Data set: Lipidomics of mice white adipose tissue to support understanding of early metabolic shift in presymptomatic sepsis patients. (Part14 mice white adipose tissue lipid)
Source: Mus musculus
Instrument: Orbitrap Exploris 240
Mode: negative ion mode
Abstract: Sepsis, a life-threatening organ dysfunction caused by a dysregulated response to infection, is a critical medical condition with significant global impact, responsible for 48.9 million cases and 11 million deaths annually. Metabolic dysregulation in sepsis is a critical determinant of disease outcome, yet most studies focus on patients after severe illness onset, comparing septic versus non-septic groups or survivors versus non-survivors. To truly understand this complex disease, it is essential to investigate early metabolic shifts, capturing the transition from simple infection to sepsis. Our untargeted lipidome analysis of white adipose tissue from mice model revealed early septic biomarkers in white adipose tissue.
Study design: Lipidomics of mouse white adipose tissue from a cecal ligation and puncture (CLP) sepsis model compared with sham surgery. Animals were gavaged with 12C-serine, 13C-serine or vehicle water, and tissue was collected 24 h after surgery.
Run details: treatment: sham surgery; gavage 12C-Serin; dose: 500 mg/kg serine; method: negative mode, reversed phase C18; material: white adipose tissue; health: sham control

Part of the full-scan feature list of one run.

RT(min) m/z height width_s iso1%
14.22 1434.319 1.2e5 3 131
14.22 1450.205 1.1e5 4 89
14.22 203.074 9.6e4 4 -
14.22 1190.240 8.5e4 10 78
14.22 1398.191 8.2e4 3 -
14.22 1099.271 7.8e4 3 -
14.22 1294.227 7.8e4 9 -
14.22 1101.271 7.6e4 3 -
14.22 951.233 6.6e4 6 55
14.22 718.855 6.5e4 9 -
14.22 1453.206 6.5e4 3 109
14.22 1296.223 6.3e4 8 -
14.22 1478.203 6.0e4 5 89
14.22 227.493 6.0e4 3 -
14.22 293.179 5.8e4 8 -
14.24 1409.207 1.5e5 5 -
14.24 1460.195 1.5e5 6 108
14.24 1471.225 1.1e5 3 86
14.24 259.934 1.1e5 49 -
14.24 1437.167 9.8e4 4 -
14.24 1334.303 8.9e4 5 -
14.24 1446.203 7.2e4 4 104
14.24 1433.322 6.3e4 4 -
14.24 492.898 5.8e4 13 -
14.25 668.575 2.4e5 4 44
14.25 995.664 2.0e5 5 48
14.25 695.594 1.3e5 5 -
14.25 581.526 1.0e5 9 -
14.25 746.592 7.9e4 4 -
14.25 917.649 6.6e4 4 -
14.25 1434.216 6.3e4 6 114
14.26 927.677 3.5e5 5 58
14.26 849.661 9.4e4 5 -
14.26 1063.651 9.2e4 3 -
14.26 876.681 6.7e4 3 -
14.26 989.648 6.2e4 4 -
14.28 502.138 2.0e5 13 32
14.28 512.166 1.5e5 7 -
14.28 1175.178 1.3e5 5 91
14.28 1295.223 9.4e4 7 -
14.28 702.533 8.8e4 5 39
14.28 1368.150 6.4e4 7 95
14.28 556.815 6.3e4 14 -
14.28 346.018 6.0e4 28 -
14.29 757.504 3.5e5 4 39
14.29 753.531 3.5e5 4 40
14.29 1247.219 3.0e5 5 115
14.29 1158.168 2.9e5 4 91
14.29 1157.167 2.3e5 5 -
14.29 776.429 2.0e5 3 42
14.29 684.547 1.9e5 4 -
14.29 1220.133 1.8e5 14 -
14.29 1307.185 1.6e5 10 113
14.29 271.921 1.4e5 12 -
14.29 229.874 1.1e5 9 -
14.29 779.378 1.1e5 4 37
14.29 312.172 8.0e4 22 -
14.29 675.514 7.9e4 3 -
14.29 752.533 7.4e4 3 -
14.29 310.906 7.2e4 12 -
14.29 754.378 6.7e4 3 -
14.29 786.458 6.3e4 3 -
14.29 530.867 6.1e4 36 -
14.29 1236.144 6.1e4 5 -
14.29 802.377 6.0e4 3 -
14.30 872.682 2.0e5 4 51
14.30 965.195 1.5e5 5 -
14.30 1354.191 1.5e5 6 91
14.30 1353.191 9.8e4 8 -
14.30 1277.102 8.0e4 5 -
14.31 968.193 6.7e4 5 56
14.31 318.937 5.9e4 9 -
14.32 1276.212 4.1e5 3 102
14.32 1257.287 3.7e5 3 106
14.32 1286.244 9.1e4 3 104
14.33 1258.152 2.5e5 4 88
14.33 1256.153 1.5e5 3 88
14.33 1292.266 9.1e4 3 -
14.33 711.559 7.2e4 4 -
14.33 743.604 6.9e4 4 -
14.34 784.384 1.0e5 4 -
14.34 782.387 9.8e4 5 -
14.34 810.404 6.3e4 6 47
14.36 808.403 5.9e4 3 -
14.38 207.837 3.1e5 13 -
14.38 229.921 2.0e5 13 -
14.40 205.840 3.3e5 12 -
14.40 244.895 6.0e4 8 -
14.41 760.607 3.5e5 4 45
14.41 771.479 2.5e5 4 48
14.41 781.507 2.0e5 4 55
14.41 221.889 1.3e5 9 -
14.41 492.109 1.2e5 12 26
14.41 705.598 1.1e5 4 44
14.41 791.536 1.1e5 4 52
14.42 219.892 1.3e5 9 -
14.42 242.898 8.4e4 9 -
14.42 1421.175 6.9e4 10 130
14.43 656.575 2.6e5 4 48
14.43 734.591 1.3e5 4 50
14.43 745.463 8.4e4 3 -
14.43 755.493 7.9e4 3 -
14.43 747.462 6.3e4 3 -
14.44 1303.238 7.7e4 5 -
14.44 1302.244 5.8e4 6 -
14.46 1099.199 1.1e5 4 53
14.46 1187.251 9.2e4 3 98
14.46 1097.201 9.0e4 3 -
14.47 387.097 1.2e5 4 -
14.47 241.056 1.1e5 4 -
14.47 1499.208 8.6e4 4 -
14.47 1099.273 8.6e4 5 94
14.47 1473.210 7.8e4 4 -
14.48 224.027 2.8e5 3 -
14.48 1494.263 2.4e5 4 118
14.48 225.025 2.2e5 3 -
14.48 1421.344 2.1e5 3 112
14.48 203.087 2.1e5 4 -
14.48 297.047 1.9e5 4 -
14.48 240.059 1.3e5 4 -
14.48 1408.324 1.1e5 4 96
14.48 1235.257 9.0e4 4 73
14.48 965.195 8.2e4 4 70
14.48 1223.136 6.0e4 7 84
14.49 610.561 6.5e4 7 -
14.49 1370.160 6.1e4 18 -
14.51 709.609 2.3e5 4 45
14.51 682.591 2.2e5 4 -
14.51 781.508 6.7e4 3 -
14.52 771.479 8.0e4 3 -
14.52 773.478 5.9e4 3 -
14.56 303.939 1.5e5 12 -
14.56 1364.204 1.3e5 10 -
14.56 305.936 1.1e5 12 -
14.56 1285.194 9.9e4 11 76
14.56 616.224 8.4e4 12 -
14.56 1311.205 8.2e4 9 -
14.58 1361.210 1.1e5 7 130
14.58 242.898 9.0e4 11 -
14.58 244.895 6.4e4 7 -
14.60 1250.217 2.3e5 14 -
14.60 1157.168 2.0e5 10 111
14.60 231.918 1.3e5 12 -
14.60 1233.257 1.1e5 5 112
14.60 1365.202 1.1e5 8 59
14.60 1284.194 7.2e4 7 -
14.60 1313.212 6.5e4 9 61
14.60 1287.192 6.2e4 14 -
14.60 694.635 6.0e4 4 -
14.61 1332.170 3.0e5 4 91
14.61 1350.231 2.8e5 3 108
14.61 1331.305 2.5e5 3 111
14.61 1330.173 1.6e5 4 108
14.61 1363.207 1.5e5 10 -
14.62 1356.236 7.4e4 3 61
14.63 748.402 1.8e5 4 38
14.64 297.869 1.2e5 11 -
14.64 494.106 1.1e5 11 26
14.64 1097.202 7.6e4 5 91
14.64 1301.244 7.6e4 6 106
14.64 1304.239 7.1e4 6 60
14.70 1459.337 4.3e5 4 142
14.70 313.078 3.5e5 4 26
14.70 1486.353 3.3e5 4 140
14.70 670.591 2.1e5 4 43
14.70 224.027 1.9e5 3 -
14.70 225.025 1.7e5 3 -
14.70 297.047 1.7e5 3 -
14.70 697.610 1.2e5 4 58
14.70 240.059 8.8e4 4 -
14.70 241.056 8.5e4 4 -
14.70 1293.225 7.8e4 18 128
14.70 1174.291 7.1e4 3 79
14.70 1495.361 6.4e4 3 95
14.70 1482.343 5.9e4 3 128
14.71 1173.290 5.9e4 3 -
14.73 743.139 9.3e4 8 68
14.75 1298.173 1.1e5 3 80
14.76 1337.268 6.4e4 11 -
14.77 242.898 9.0e4 10 -
14.77 1339.268 8.5e4 9 92
14.77 252.927 5.9e4 7 -
14.78 502.138 2.0e5 11 -
14.78 492.109 1.2e5 10 26
14.78 616.224 7.9e4 9 -
14.80 713.575 4.5e5 4 50
14.80 785.535 1.2e5 5 43
14.80 1397.237 9.1e4 16 138
14.80 807.410 8.6e4 5 40
14.80 1233.257 7.0e4 5 109
14.81 794.432 3.8e5 5 42
14.81 781.562 2.6e5 4 48
14.81 788.399 2.2e5 5 42
14.81 504.135 1.3e5 9 -
14.81 271.921 1.2e5 9 -
14.81 712.577 1.2e5 3 -
14.81 730.565 8.5e4 4 -
14.81 703.546 6.3e4 4 50
14.82 780.565 6.5e4 5 -
14.84 1187.251 1.7e5 6 99
14.84 1301.243 7.0e4 5 115
14.85 1099.201 7.8e4 5 65
14.85 1097.200 6.7e4 6 -
14.85 1225.226 6.0e4 5 76
14.86 1414.221 3.4e5 3 126
14.86 1426.249 2.7e5 3 81
14.86 1158.168 2.2e5 11 98
14.86 1406.193 2.1e5 3 88
14.86 1157.167 1.9e5 11 -
14.86 1405.322 1.6e5 3 114
14.86 1424.250 1.6e5 3 121
14.86 1405.195 1.4e5 3 -
14.86 1404.188 9.4e4 3 -
14.86 1252.219 7.5e4 11 -
14.91 297.047 9.8e4 4 -
14.91 224.027 9.5e4 4 -
14.91 225.025 7.3e4 4 -
14.93 684.606 2.3e5 3 45
14.94 711.625 1.7e5 4 41
14.94 762.622 1.1e5 4 42
14.97 1338.269 8.2e4 19 104
14.97 1337.269 5.8e4 18 -
14.99 492.109 1.1e5 10 -
14.99 313.968 8.9e4 11 -
15.02 244.895 6.3e4 9 -
15.04 242.898 9.4e4 9 -
15.09 1490.237 1.8e5 5 91
15.09 1488.239 8.4e4 6 134
15.09 776.433 7.4e4 4 44
15.09 1480.210 6.8e4 5 76
15.09 224.027 6.7e4 5 -
15.09 297.047 5.9e4 5 -
15.15 305.936 1.1e5 29 15
15.16 244.895 6.9e4 8 -
15.19 1421.950 6.8e4 5 85
15.24 1447.965 3.8e5 4 85
15.24 1469.947 9.8e4 5 108
15.27 223.028 3.9e5 5 -
15.47 1449.980 1.4e5 5 86
15.53 618.221 6.0e4 43 -
15.54 768.708 6.9e4 13 46
15.79 616.224 7.8e4 26 -
15.81 263.889 2.2e5 298 -
15.81 504.135 1.4e5 306 -
15.84 503.140 6.5e4 235 -
15.88 805.623 7.8e4 47 68
15.88 712.838 6.1e4 20 -
15.89 436.877 7.0e4 83 -
15.90 796.740 7.7e4 8 42
15.92 327.921 6.5e4 228 -
15.99 341.049 7.4e4 12 18
16.05 303.939 1.1e5 9 -
16.06 305.936 7.2e4 9 -
16.09 502.138 2.2e5 277 -
16.09 494.106 1.2e5 253 -
16.16 344.885 7.3e4 14 -
16.17 297.869 1.2e5 257 -
16.18 205.840 4.4e5 15 -
16.18 207.837 4.1e5 49 -
16.18 215.868 2.5e5 106 -
16.18 446.905 1.8e5 246 -
16.18 219.892 1.7e5 35 -
16.18 221.889 1.7e5 16 -
16.18 231.918 1.6e5 90 10
16.18 362.941 1.6e5 205 -
16.18 209.834 1.4e5 16 -
16.18 308.907 1.0e5 93 -
16.18 257.819 8.6e4 29 -
16.18 255.822 8.5e4 13 -
16.19 261.892 3.1e5 318 -
16.19 226.966 2.6e5 32 -
16.19 229.921 2.3e5 124 -
16.19 294.953 1.8e5 32 17
16.19 299.866 1.3e5 99 -
16.19 244.895 7.9e4 106 -
16.20 378.918 3.4e5 254 -
16.20 310.906 7.4e4 90 -
16.20 492.362 6.6e4 15 -
16.20 241.946 6.4e4 17 -
16.21 514.893 1.6e5 172 -
16.21 346.882 6.6e4 34 -
16.30 313.968 8.6e4 11 -
16.31 341.049 7.1e4 12 -
16.34 303.939 1.2e5 9 -
16.34 305.936 7.6e4 10 -
16.43 491.359 1.8e5 29 -
16.43 395.908 8.3e4 197 -
16.44 522.195 6.1e4 11 -
16.46 281.950 6.3e4 14 -
16.47 877.662 9.7e4 19 83
16.52 341.049 6.5e4 25 -
16.54 242.898 1.1e5 163 -
16.66 349.944 5.9e4 12 -
16.78 303.939 1.2e5 9 -
16.81 305.936 7.9e4 9 20
16.89 650.867 1.0e5 62 -
16.91 609.558 6.0e4 7 -
16.92 919.708 1.1e5 7 76
16.92 718.855 6.0e4 91 -
18.04 512.166 1.1e5 353 -
18.08 291.200 6.3e4 48 -
18.32 305.936 9.8e4 244 -
18.45 492.362 6.6e4 67 -
18.60 340.203 6.0e4 93 -
18.98 277.184 8.6e4 144 -
19.06 492.109 1.3e5 260 -
19.13 357.878 7.2e4 61 -
19.22 228.903 6.5e4 177 -
19.28 299.919 1.2e5 164 -
19.32 303.939 1.4e5 245 -
19.38 379.156 1.0e5 210 22
19.51 546.182 7.4e4 87 -
19.55 557.834 8.0e4 3 -
19.56 313.968 1.0e5 245 -
19.57 544.185 1.1e5 135 -
19.58 432.865 6.9e4 110 -
19.72 557.834 8.9e4 4 -
19.74 323.909 1.2e5 169 -
19.82 298.887 7.7e4 147 -
19.84 407.187 6.3e4 163 -
19.90 557.834 1.1e5 6 -
19.96 401.925 1.6e5 166 -
20.00 571.869 5.9e4 11 -
20.04 391.897 7.4e4 154 -
20.05 296.890 1.1e5 203 -
20.10 361.872 7.1e4 102 -
20.13 231.932 2.0e5 200 -
20.16 557.834 2.0e5 5 -
20.16 352.853 1.1e5 3 -
20.29 500.852 6.9e4 114 -
20.32 308.917 1.0e5 110 -
20.36 212.911 1.3e5 57 -
20.46 255.922 8.9e4 161 -
20.46 458.867 5.8e4 30 -
20.47 595.859 9.2e4 87 -
20.50 605.888 1.2e5 104 -
20.52 265.951 2.0e5 189 -
20.53 204.940 6.3e4 116 -
20.53 364.877 6.2e4 73 -
20.54 264.030 6.6e4 70 -
20.60 326.903 7.7e4 3 -
20.60 462.878 6.6e4 7 -
20.61 329.085 7.4e4 8 -
20.65 459.884 8.4e4 58 -
20.67 444.891 7.3e4 91 -
20.71 469.913 1.6e5 89 -
20.71 527.872 7.7e4 104 -
20.71 704.815 6.2e4 84 -
20.73 333.938 2.3e5 173 -
20.74 663.846 7.7e4 77 -
20.74 633.822 6.7e4 61 -
20.74 497.847 5.8e4 72 -
20.76 326.904 7.4e4 3 -
20.80 557.833 1.6e5 3 -
20.81 731.833 6.5e4 61 -
20.82 568.840 7.8e4 97 -
20.83 393.171 1.1e5 184 20
20.83 240.929 1.0e5 124 -
20.87 435.894 1.3e5 130 -
20.89 355.158 6.3e4 20 -
20.94 367.906 2.3e5 156 -
20.94 219.845 6.4e4 15 -
20.97 306.919 3.4e5 161 -
20.97 238.932 3.2e5 220 -
20.97 512.879 8.0e4 70 -
20.98 510.881 2.6e5 92 -
20.98 442.894 2.4e5 97 -
20.98 578.869 2.3e5 89 -
20.98 646.856 1.8e5 11 -
20.98 673.875 1.1e5 57 -
20.98 741.859 9.4e4 7 -
20.98 376.903 7.9e4 85 -
20.98 580.867 7.6e4 41 -
20.98 636.827 7.2e4 101 -
20.98 488.887 6.7e4 5 -
20.98 772.802 6.5e4 3 -
20.99 374.906 2.2e5 118 -
20.99 217.866 1.7e5 11 -
20.99 429.859 9.2e4 103 -
20.99 243.955 7.5e4 5 -
20.99 692.848 7.4e4 8 -
20.99 437.892 6.6e4 6 -
20.99 247.983 6.4e4 7 -
20.99 284.924 6.3e4 8 -
20.99 648.854 6.3e4 7 -
20.99 624.861 6.3e4 7 -
20.99 660.840 6.0e4 2 -
21.00 575.863 3.3e5 5 -
21.00 643.850 2.9e5 7 -
21.00 507.876 2.6e5 9 -
21.00 239.949 2.1e5 20 -
21.00 714.843 2.0e5 6 -
21.00 420.841 2.0e5 15 -
21.00 847.812 1.7e5 6 74
21.00 537.901 1.5e5 94 -
21.00 850.817 1.4e5 5 -
21.00 782.830 1.4e5 7 -
21.00 689.845 1.3e5 6 -
21.00 503.881 1.2e5 95 -
21.00 556.816 1.2e5 5 -
